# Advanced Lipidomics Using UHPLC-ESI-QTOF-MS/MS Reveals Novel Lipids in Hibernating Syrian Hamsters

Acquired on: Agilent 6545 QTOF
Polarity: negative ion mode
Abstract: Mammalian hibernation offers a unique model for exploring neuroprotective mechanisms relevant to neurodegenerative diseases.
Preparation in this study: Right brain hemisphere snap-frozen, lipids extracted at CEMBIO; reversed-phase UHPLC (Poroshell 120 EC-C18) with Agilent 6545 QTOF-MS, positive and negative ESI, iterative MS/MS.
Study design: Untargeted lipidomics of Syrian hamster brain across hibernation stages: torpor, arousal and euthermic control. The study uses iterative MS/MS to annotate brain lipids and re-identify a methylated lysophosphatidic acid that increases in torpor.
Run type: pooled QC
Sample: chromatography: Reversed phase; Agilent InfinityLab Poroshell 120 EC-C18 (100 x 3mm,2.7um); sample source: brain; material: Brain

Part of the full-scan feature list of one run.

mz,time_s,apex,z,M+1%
653.497,702,1.4e3,-,-
902.590,702,1.4e3,-,-
520.352,702,9.0e2,-,-
470.278,702,6.0e3,1,36
827.624,702,5.8e3,1,47
887.656,702,5.2e3,1,64
884.683,702,5.2e3,1,62
871.632,702,4.1e3,-,-
916.619,702,3.6e3,1,59
521.273,702,3.6e3,-,-
863.683,702,3.5e3,1,50
888.588,702,2.5e3,1,69
856.663,702,2.0e3,-,-
966.684,702,1.9e3,1,62
938.653,702,1.4e3,-,-
945.688,702,1.1e3,-,-
696.611,702,1.1e3,-,-
862.822,702,1.1e3,-,-
928.675,702,1.0e3,-,-
121.029,702,1.0e3,-,-
102.931,702,1.0e3,-,-
440.381,702,9.7e2,-,-
1002.560,702,7.9e2,-,-
578.550,703,4.0e3,1,39
455.277,703,3.9e3,-,-
889.695,703,2.4e3,1,54
830.597,703,2.1e3,1,53
519.278,703,1.9e3,-,-
499.274,703,1.9e3,-,-
393.316,703,1.3e3,-,-
1002.644,703,1.2e3,-,-
555.348,703,1.1e3,-,-
633.364,703,1.1e3,-,-
738.534,703,9.6e2,-,-
294.179,703,9.5e2,-,-
411.383,703,8.0e2,-,-
652.587,703,6.1e3,1,43
703.571,703,4.1e3,-,-
305.022,703,3.7e3,-,-
101.933,703,3.4e3,-,-
511.016,703,2.9e3,-,-
443.259,703,2.9e3,-,-
347.010,703,2.9e3,-,-
582.368,703,2.6e3,1,44
297.279,703,1.9e3,-,-
593.019,703,1.9e3,-,-
655.561,703,1.8e3,-,-
447.269,703,1.5e3,-,-
919.625,703,1.5e3,-,-
501.270,703,1.4e3,-,-
663.521,703,1.4e3,-,-
143.991,703,1.1e3,-,-
518.383,703,1.1e3,-,-
183.004,703,1.1e3,-,-
628.541,703,8.0e2,-,-
475.320,703,7.5e2,-,-
668.516,703,7.5e2,-,-
782.650,704,6.1e3,1,51
918.669,704,5.2e3,1,42
387.025,704,5.0e3,-,-
924.672,704,3.1e3,1,50
608.561,704,2.9e3,1,46
934.665,704,2.8e3,1,57
411.346,704,2.6e3,1,31
644.539,704,1.6e3,-,-
483.302,704,1.4e3,-,-
442.264,704,1.3e3,-,-
943.635,704,1.2e3,-,-
529.272,704,1.1e3,-,-
675.022,704,1.1e3,-,-
116.972,704,1.1e3,-,-
489.250,704,1.1e3,-,-
461.334,704,8.9e2,-,-
359.030,704,8.5e2,-,-
393.170,704,8.4e2,-,-
886.593,704,6.0e3,1,55
796.583,704,6.0e3,1,66
974.655,704,3.7e3,1,57
469.027,704,3.5e3,-,-
223.020,704,2.6e3,-,-
659.480,704,2.5e3,1,55
723.577,704,2.5e3,-,-
968.596,704,2.4e3,1,70
482.298,704,2.4e3,-,-
671.557,704,2.0e3,1,49
668.584,704,1.9e3,-,-
878.583,704,1.8e3,1,49
457.275,704,1.7e3,-,-
456.279,704,1.6e3,-,-
429.013,704,1.6e3,-,-
312.297,704,1.6e3,-,-
180.974,704,1.5e3,-,-
939.672,704,1.4e3,-,-
522.276,704,1.4e3,-,-
665.534,704,1.4e3,-,-
630.547,704,1.1e3,-,-
445.256,704,9.4e2,-,-
751.569,704,8.3e2,-,-
793.559,705,5.9e3,-,-
766.574,705,1.9e3,1,78
1050.598,705,1.3e3,-,-
694.596,705,1.3e3,-,-
407.187,705,1.2e3,-,-
697.571,705,9.5e2,-,-
408.283,705,5.4e3,-,-
834.562,705,3.4e3,-,-
871.576,705,2.3e3,1,58
132.922,705,1.4e3,-,-
634.576,705,1.3e3,-,-
715.552,705,1.0e3,-,-
917.567,705,1.0e3,-,-
411.276,706,3.5e3,-,-
828.654,706,3.1e3,-,-
116.928,706,2.4e3,-,-
936.673,706,2.4e3,1,56
158.974,706,2.1e3,-,-
899.604,706,1.4e3,-,-
945.556,706,1.4e3,-,-
213.185,706,1.1e3,-,-
1230.578,706,8.3e2,-,-
794.649,706,5.5e3,1,61
1106.586,706,5.2e3,1,54
863.553,706,3.9e3,-,-
1559.159,706,2.1e3,-,-
918.538,706,2.0e3,1,50
710.322,706,1.8e3,-,-
783.597,706,1.8e3,1,51
1581.141,706,1.8e3,-,-
568.298,706,1.7e3,-,-
958.565,706,1.6e3,1,66
134.893,706,1.5e3,-,-
299.258,706,1.4e3,-,-
628.319,706,1.3e3,-,-
199.169,706,1.2e3,-,-
877.565,706,1.1e3,-,-
1000.541,706,1.0e3,-,-
157.122,706,7.9e2,-,-
836.535,707,3.8e3,1,58
904.654,707,3.8e3,1,60
887.699,707,3.4e3,-,-
650.301,707,3.3e3,1,35
685.496,707,3.0e3,1,48
897.591,707,2.9e3,1,48
732.305,707,2.0e3,-,-
1188.589,707,1.9e3,1,63
678.602,707,1.6e3,-,-
808.587,707,1.5e3,-,-
119.923,707,1.3e3,-,-
926.617,707,1.2e3,-,-
792.326,707,1.1e3,-,-
325.310,707,2.3e3,-,-
884.577,707,2.2e3,1,55
565.438,707,1.7e3,-,-
421.202,707,9.2e2,-,-
667.562,708,4.0e3,1,40
808.665,708,1.9e3,-,-
829.584,708,1.4e3,-,-
640.544,708,1.4e3,-,-
807.603,708,1.3e3,-,-
803.642,708,1.3e3,-,-
139.022,708,1.3e3,-,-
760.502,708,9.0e2,-,-
213.058,708,5.4e3,1,21
970.717,708,3.7e3,1,56
784.546,708,2.5e3,1,48
875.656,709,4.2e3,1,57
1056.570,709,3.9e3,-,-
425.362,709,3.8e3,1,38
983.017,709,2.7e3,-,-
786.517,709,2.6e3,1,50
823.623,709,2.4e3,-,-
309.220,709,1.4e3,-,-
596.542,709,1.3e3,-,-
759.498,709,1.0e3,-,-
327.232,709,1.0e3,-,-
412.277,709,9.8e2,-,-
205.159,709,9.5e2,-,-
221.153,709,9.5e2,-,-
813.537,709,3.7e3,-,-
856.641,709,3.7e3,-,-
439.378,709,3.1e3,-,-
1458.126,709,2.7e3,1,90
758.572,709,2.6e3,1,38
699.478,709,2.6e3,1,54
784.585,709,1.7e3,-,-
600.346,709,1.5e3,-,-
983.995,709,8.7e2,-,-
868.001,709,8.0e2,-,-
1506.122,710,1.8e3,1,81
722.636,710,1.6e3,-,-
807.627,710,1.2e3,-,-
789.611,710,1.1e3,-,-
1484.141,710,4.0e3,1,74
1636.231,710,2.3e3,1,88
910.677,711,5.7e3,1,60
1150.852,711,5.3e3,1,73
1116.868,711,4.8e3,1,69
1164.868,711,4.2e3,1,64
930.596,711,4.1e3,1,68
1130.884,711,3.8e3,1,74
